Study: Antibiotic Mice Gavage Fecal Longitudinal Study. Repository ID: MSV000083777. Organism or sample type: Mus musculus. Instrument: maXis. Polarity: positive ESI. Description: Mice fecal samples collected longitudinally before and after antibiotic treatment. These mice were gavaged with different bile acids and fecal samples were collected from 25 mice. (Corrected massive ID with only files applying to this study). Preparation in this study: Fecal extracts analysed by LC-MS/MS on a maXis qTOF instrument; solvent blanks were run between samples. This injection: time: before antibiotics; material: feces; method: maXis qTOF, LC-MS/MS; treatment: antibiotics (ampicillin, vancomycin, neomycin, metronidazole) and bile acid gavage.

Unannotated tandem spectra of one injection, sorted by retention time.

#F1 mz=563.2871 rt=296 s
Abundant, > 30 %: [120.0785 225.1569 253.1541]
Less abundant, 10–30 %: [116.0706 169.1289 181.1317 209.1291 226.1599 233.1626 240.0994 263.1350 273.1609 429.2964 436.3041]

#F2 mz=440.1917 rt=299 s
Abundant, > 30 %: [177.0522]
Less abundant, 10–30 %: [145.0316 149.0949 177.0206 178.0559 189.1278 387.2490 403.2925]
Low abundance, ≤ 10 %: [119.0852 195.1069 199.1407 213.1216 275.1858 388.2570]

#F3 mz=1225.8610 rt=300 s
Abundant, > 30 %: [817.5769 818.5807]
Less abundant, 10–30 %: [373.2700 391.2804 409.2914 819.5835]
Low abundance, ≤ 10 %: [355.2593 374.2740 392.2842]

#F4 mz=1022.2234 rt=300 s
Abundant, > 30 %: [355.2598 373.2702 391.2802 817.5779 818.5807]
Less abundant, 10–30 %: [374.2747 392.2852 409.2915]
Low abundance, ≤ 10 %: [356.2638 375.2775 410.2930 819.5873]

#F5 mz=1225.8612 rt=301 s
Abundant, > 30 %: [373.2705 817.5786 818.5814]
Less abundant, 10–30 %: [391.2811 409.2916 819.5845]
Low abundance, ≤ 10 %: [355.2608 374.2739 392.2859 799.5638]

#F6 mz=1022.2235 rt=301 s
Abundant, > 30 %: [355.2604 373.2704 391.2807 817.5783]
Less abundant, 10–30 %: [356.2630 374.2743 392.2854 409.2908 818.5800]
Low abundance, ≤ 10 %: [375.2771 410.2957 819.5797]

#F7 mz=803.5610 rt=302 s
Abundant, > 30 %: [341.2445 359.2570]
Less abundant, 10–30 %: [342.2476 355.2587 360.2602 373.2702]
Low abundance, ≤ 10 %: [159.1147 281.2248 337.2539 343.2446 356.2631 357.2645 361.2543 374.2774]

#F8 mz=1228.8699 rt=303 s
Abundant, > 30 %: [373.2704 391.2802]
Less abundant, 10–30 %: [355.2603 374.2736 392.2846 817.5761 818.5814]
Low abundance, ≤ 10 %: [356.2639 375.2762 409.2910 819.5824]

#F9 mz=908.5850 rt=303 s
Abundant, > 30 %: [464.2793 482.2888 500.2998]
Less abundant, 10–30 %: [465.2802 466.2775 483.2995 501.2966]
Low abundance, ≤ 10 %: [277.2118 373.2699 425.3398 431.2790 467.2730 484.2809 502.2990]

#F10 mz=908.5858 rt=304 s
Abundant, > 30 %: [464.2789 465.2815 482.2920]
Less abundant, 10–30 %: [500.3035]
Low abundance, ≤ 10 %: [277.2169 355.2603 373.2734 466.2784 483.2927 484.2916 501.3011 502.2935]

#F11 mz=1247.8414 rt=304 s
Abundant, > 30 %: [431.2726]
Less abundant, 10–30 %: [373.2665 432.2766 839.5536 840.5665]
Low abundance, ≤ 10 %: [374.2795 391.2791 426.3218 429.2567 838.5375 841.5681]

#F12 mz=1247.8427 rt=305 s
Abundant, > 30 %: [431.2722]
Less abundant, 10–30 %: [373.2650 429.2517 432.2800 839.5703 840.5540]
Low abundance, ≤ 10 %: [355.2551 374.2710 392.2927 426.3128 429.1982 472.3044 841.5644 1026.0629]

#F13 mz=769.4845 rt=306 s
Abundant, > 30 %: [277.2140 279.2276 337.2541 355.2596 373.2715]
Less abundant, 10–30 %: [107.0878 209.1481 278.2195 280.2317 329.1741 356.2663 374.2659 401.1898]
Low abundance, ≤ 10 %: [167.1053]

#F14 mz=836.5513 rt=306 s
Abundant, > 30 %: [373.2710 389.2626 431.2732]
Less abundant, 10–30 %: [355.2588 374.2736 390.2701 391.2782 426.3142 432.2719]
Low abundance, ≤ 10 %: [353.2428 392.2870 407.2826 425.2884 429.2517]

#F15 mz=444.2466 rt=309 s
Abundant, > 30 %: [138.0905]
Less abundant, 10–30 %: [122.0608 139.0943 140.1042 251.1722]
Low abundance, ≤ 10 %: [122.0999 133.0992 139.0640 149.0933 150.1253 207.1458 235.1384 252.1747 444.2493]

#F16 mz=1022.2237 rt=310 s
Abundant, > 30 %: [373.2704 391.2807 817.5765 818.5803]
Less abundant, 10–30 %: [355.2593 374.2734 392.2838 819.5842]
Low abundance, ≤ 10 %: [393.2874]

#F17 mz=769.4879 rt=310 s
Abundant, > 30 %: [279.2280]
Less abundant, 10–30 %: [137.1291 280.2319 355.2563]
Low abundance, ≤ 10 %: [95.0844 133.0997 151.1487 159.1096 179.1448 209.1540 223.1639 356.2676 373.2639 395.2870]

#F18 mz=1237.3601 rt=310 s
Abundant, > 30 %: [391.2816 426.3189 817.5823 818.5812 839.5664]
Less abundant, 10–30 %: [373.2766 392.2869 431.2732 819.5766 840.5695]
Low abundance, ≤ 10 %: [393.2935 427.3263 432.2717 841.5829]

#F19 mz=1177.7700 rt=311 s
Abundant, > 30 %: [279.2296]
Less abundant, 10–30 %: [280.2330 373.2716 391.2787]
Low abundance, ≤ 10 %: [355.2583 356.2660 374.2740 392.2811]

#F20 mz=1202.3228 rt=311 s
Abundant, > 30 %: [279.2314 280.2330 373.2697 391.2845 817.5883]
Less abundant, 10–30 %: [301.2028 355.2559 374.2751 389.2647 392.2806 769.4896 818.5825]
Low abundance, ≤ 10 %: [356.2675 391.2291]

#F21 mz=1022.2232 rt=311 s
Abundant, > 30 %: [373.2702 391.2807 817.5767]
Less abundant, 10–30 %: [355.2589 374.2732 392.2845 818.5804]
Low abundance, ≤ 10 %: [393.2864 819.5843]

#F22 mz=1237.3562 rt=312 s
Abundant, > 30 %: [373.2651 391.2803 426.3210 431.2691 817.5757 818.5836 839.5623 840.5620]
Less abundant, 10–30 %: [392.2888 432.2764 819.5815 841.5609]
Low abundance, ≤ 10 %: [799.5615 818.3759]

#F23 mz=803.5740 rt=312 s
Abundant, > 30 %: [377.2751 395.2855]
Less abundant, 10–30 %: [355.2577 359.2681 378.2788 396.2893 397.2986]
Low abundance, ≤ 10 %: [356.2592 360.2661 361.1904 372.2575 373.2738 391.2818 393.2141]

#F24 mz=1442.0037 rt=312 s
Abundant, > 30 %: [391.2756 426.3161 817.5788 818.5815 839.5531 840.5606]
Less abundant, 10–30 %: [373.2733 431.2742 819.5891 834.6021 835.6090]
Low abundance, ≤ 10 %: [389.2564 427.3181 820.5933]

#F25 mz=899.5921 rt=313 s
Abundant, > 30 %: [473.2957 491.3086 492.3118]
Low abundance, ≤ 10 %: [455.2923 474.3058 493.3123]

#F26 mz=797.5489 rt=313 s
Abundant, > 30 %: [353.2443 355.2581 371.2533]
Less abundant, 10–30 %: [337.2497 354.2478 372.2569 373.2682 389.2546 391.2769]
Low abundance, ≤ 10 %: [356.2583 371.1905 373.2161 389.1859 395.2929]

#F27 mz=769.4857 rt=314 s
Abundant, > 30 %: [279.2285]
Less abundant, 10–30 %: [137.1316 280.2318 355.2610 373.2717]
Low abundance, ≤ 10 %: [95.0846 123.1176 159.1139 173.1335 191.1385 195.1340 209.1530 223.1665 356.2663]

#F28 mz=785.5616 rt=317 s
Abundant, > 30 %: [361.2806 379.2908]
Less abundant, 10–30 %: [380.2948]
Low abundance, ≤ 10 %: [279.2281 344.2542 362.2841 381.3029]

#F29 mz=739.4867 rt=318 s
Abundant, > 30 %: [361.2821 379.2909]
Less abundant, 10–30 %: [344.2522 362.2845 380.2912]
Low abundance, ≤ 10 %: [245.1934 257.1878 291.2056 304.1331 333.1985 345.2491 361.2323 363.2879 371.2520]

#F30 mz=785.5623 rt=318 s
Abundant, > 30 %: [361.2815 379.2914]
Less abundant, 10–30 %: [380.2939]
Low abundance, ≤ 10 %: [279.2291 344.2515 362.2818 365.3101 381.2996]

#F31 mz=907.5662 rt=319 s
Abundant, > 30 %: [379.2915]
Less abundant, 10–30 %: [361.2802 380.2977]
Low abundance, ≤ 10 %: [177.0564 362.2833 365.3088 366.3186 373.2726 381.2931 383.3188 385.3034 397.2405 415.3080 487.2035]

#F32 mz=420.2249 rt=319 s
Abundant, > 30 %: [166.0849 295.1408]
Less abundant, 10–30 %: [130.0607 149.0933 159.1134 180.1015 235.1254 280.1179 296.1434]
Low abundance, ≤ 10 %: [147.1146 176.1411 185.0763 189.0777 213.1577]

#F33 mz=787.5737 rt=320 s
Abundant, > 30 %: [361.2814 379.2911]
Less abundant, 10–30 %: [279.2280 301.2156 362.2831 365.3212 380.2916]
Low abundance, ≤ 10 %: [280.2361 302.2137 344.2495 353.2491 371.2166 373.2729 409.2686]

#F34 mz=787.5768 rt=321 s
Abundant, > 30 %: [361.2819 379.2930]
Less abundant, 10–30 %: [279.2302 280.2313 301.2129 373.2714 380.2960]
Low abundance, ≤ 10 %: [319.2196 355.2620 362.2776 365.3099 373.2200 374.2793 381.1894]

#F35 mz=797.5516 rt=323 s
Abundant, > 30 %: [355.2595 356.2631 373.2715]
Less abundant, 10–30 %: [353.2450 371.2559 374.2731 389.2655]
Low abundance, ≤ 10 %: [245.1534 337.2481 357.2633 367.1160 390.2694 391.2838]

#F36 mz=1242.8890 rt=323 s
Abundant, > 30 %: [373.2724 426.3180 427.3201 431.2734 817.5735 818.5820]
Less abundant, 10–30 %: [391.2814 424.3021 429.2614 432.2794 819.5791 834.6030 835.6099]
Low abundance, ≤ 10 %: [799.5783]

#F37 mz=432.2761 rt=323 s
Abundant, > 30 %: [134.0267 432.2762]
Less abundant, 10–30 %: [95.0864 107.0882 124.0722 131.0869 151.1131 173.1336 195.1046 203.1477 207.1063 212.1493 390.2700 429.2571]

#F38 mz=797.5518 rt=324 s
Abundant, > 30 %: [355.2596 356.2621 373.2708]
Less abundant, 10–30 %: [371.2563 374.2708 389.2654]
Low abundance, ≤ 10 %: [335.2316 337.2517 351.2470 353.2457 354.2505 357.2599 390.2635 391.2805]

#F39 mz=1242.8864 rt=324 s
Abundant, > 30 %: [426.3180 817.5721]
Less abundant, 10–30 %: [373.2702 427.3157 431.2704 818.5807 819.5839 834.5897 835.6146 839.5591]
Low abundance, ≤ 10 %: [428.2513 432.2797 449.2801 799.5653]

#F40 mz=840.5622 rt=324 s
Abundant, > 30 %: [431.2742 432.2769]
Less abundant, 10–30 %: [429.2566]
Low abundance, ≤ 10 %: [192.1021 355.2601 356.2668 360.1874 373.2720 374.2705 375.2783 378.2014 428.3253 430.2585 433.2831]

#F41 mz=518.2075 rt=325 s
Abundant, > 30 %: [393.1228]
Less abundant, 10–30 %: [164.0676 394.1253]
Low abundance, ≤ 10 %: [121.1006 136.0741 162.1073 188.0684 228.0428 230.0667 262.1544 375.1100 395.1231 515.3306 516.3406]

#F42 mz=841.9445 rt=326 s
Abundant, > 30 %: [431.2753 432.2786]
Less abundant, 10–30 %: [265.1179 360.1866 361.1890 373.2708 378.1987 379.2849 429.2571 491.2845]
Low abundance, ≤ 10 %: [116.0726 136.0751 355.2611 839.5536]

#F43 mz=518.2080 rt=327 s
Abundant, > 30 %: [393.1250]
Less abundant, 10–30 %: [179.0921 214.0272 394.1269]
Low abundance, ≤ 10 %: [107.0876 164.0710 166.0831 217.1371 228.0426 230.0636 375.1111 395.1252 515.3281 516.3443]

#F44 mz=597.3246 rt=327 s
Abundant, > 30 %: [180.1007 188.0693 210.0873 238.0813]
Less abundant, 10–30 %: [116.0695 181.1035 189.0725 205.0931 239.0908 256.0896 303.1681 323.1769 324.1752 351.1636]

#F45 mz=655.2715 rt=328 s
Abundant, > 30 %: [655.2704]
Low abundance, ≤ 10 %: [120.0744 135.0653 181.1055 201.0958 213.0900 215.1868 267.2246 277.2081 355.2545 358.2100 587.1281 596.2709 653.3982]

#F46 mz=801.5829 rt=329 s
Abundant, > 30 %: [355.2608 373.2681]
Less abundant, 10–30 %: [337.2461 356.2593 357.2722 374.2759]
Low abundance, ≤ 10 %: [126.0248 149.0999 159.1186 245.1544 363.2901 375.2645 389.2652 391.2769]

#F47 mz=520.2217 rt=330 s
Abundant, > 30 %: [228.0462 393.1262]
Less abundant, 10–30 %: [120.0792 130.0501 166.0830 168.0996 179.0904 180.0983 187.1378 395.1259]
Low abundance, ≤ 10 %: [95.0842 108.0831 229.0479 431.2372]

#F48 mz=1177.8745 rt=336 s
Abundant, > 30 %: [357.2753]
Less abundant, 10–30 %: [358.2784 375.2818]
Low abundance, ≤ 10 %: [359.2797 376.2891 785.5869]

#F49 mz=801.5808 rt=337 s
Abundant, > 30 %: [355.2564 357.2716 373.2661]
Less abundant, 10–30 %: [215.1723 343.2595 356.2625 358.2844 363.2902 371.2537 374.2711 381.2985 391.2838 409.2802 466.2865]

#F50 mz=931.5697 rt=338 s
Abundant, > 30 %: [615.3122 616.3128 617.3263]
Less abundant, 10–30 %: [313.1492 325.1478 381.3087 618.3362]
Low abundance, ≤ 10 %: [86.0954 202.0791 213.1293 315.1621 326.1500 357.2299 619.3374]

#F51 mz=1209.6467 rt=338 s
Abundant, > 30 %: [615.3099 616.3117 617.3272]
Less abundant, 10–30 %: [618.3297]
Low abundance, ≤ 10 %: [313.1502 619.3402]

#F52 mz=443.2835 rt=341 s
Abundant, > 30 %: [443.2841]
Low abundance, ≤ 10 %: [81.0710 109.0688 119.0833 147.1167 149.0946 153.0984 174.1330 180.1042 182.0959 185.1325 189.1277 201.1257 243.1383]

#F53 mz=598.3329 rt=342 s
Abundant, > 30 %: [162.0529 180.1006 190.0477 208.0578]
Less abundant, 10–30 %: [181.1034]
Low abundance, ≤ 10 %: [146.0584 163.0538 191.0494 209.0626 303.1681 457.2550]

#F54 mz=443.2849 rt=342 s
Abundant, > 30 %: [443.2825]
Low abundance, ≤ 10 %: [93.0705 95.0824 99.0429 109.1002 121.1054 139.0742 153.0976 163.1129 175.1056 216.0530 235.1000 272.1257 411.0951]

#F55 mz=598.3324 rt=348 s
Abundant, > 30 %: [162.0535 190.0479 208.0579]
Less abundant, 10–30 %: [163.0563]
Low abundance, ≤ 10 %: [180.1010 191.0495 209.0598 355.2568]

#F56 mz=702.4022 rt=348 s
Abundant, > 30 %: [333.1760]
Less abundant, 10–30 %: [229.1519 277.2098 334.1843]
Low abundance, ≤ 10 %: [109.0968 147.0421 151.1081 180.1035 259.2076 276.1689 295.2251 311.2141 337.2264 474.2540]

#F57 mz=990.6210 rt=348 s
Abundant, > 30 %: [208.0574]
Less abundant, 10–30 %: [209.0612 598.3352]
Low abundance, ≤ 10 %: [190.0470 355.2588 373.2746 580.3105 599.3287]

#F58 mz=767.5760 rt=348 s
Abundant, > 30 %: [357.2766 358.2771]
Less abundant, 10–30 %: [293.2451 339.2671 375.2849]
Low abundance, ≤ 10 %: [109.0986 135.1185 165.1250 215.1754 261.1756 275.2041 340.2658 355.2572 373.2615]

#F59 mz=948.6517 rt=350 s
Abundant, > 30 %: [520.3381 521.3406 538.3439 556.3602 557.3610]
Less abundant, 10–30 %: [135.1164 182.0763 357.2744 522.3422 539.3531 540.3616 556.3015]
Low abundance, ≤ 10 %: [239.1597 522.3085]

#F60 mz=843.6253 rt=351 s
Abundant, > 30 %: [357.2776 397.3054 415.3148]
Less abundant, 10–30 %: [358.2792 373.2730 375.2831 398.3153]
Low abundance, ≤ 10 %: [321.2531 340.2688 355.2661 391.2914 395.2930 413.2975 416.3248]
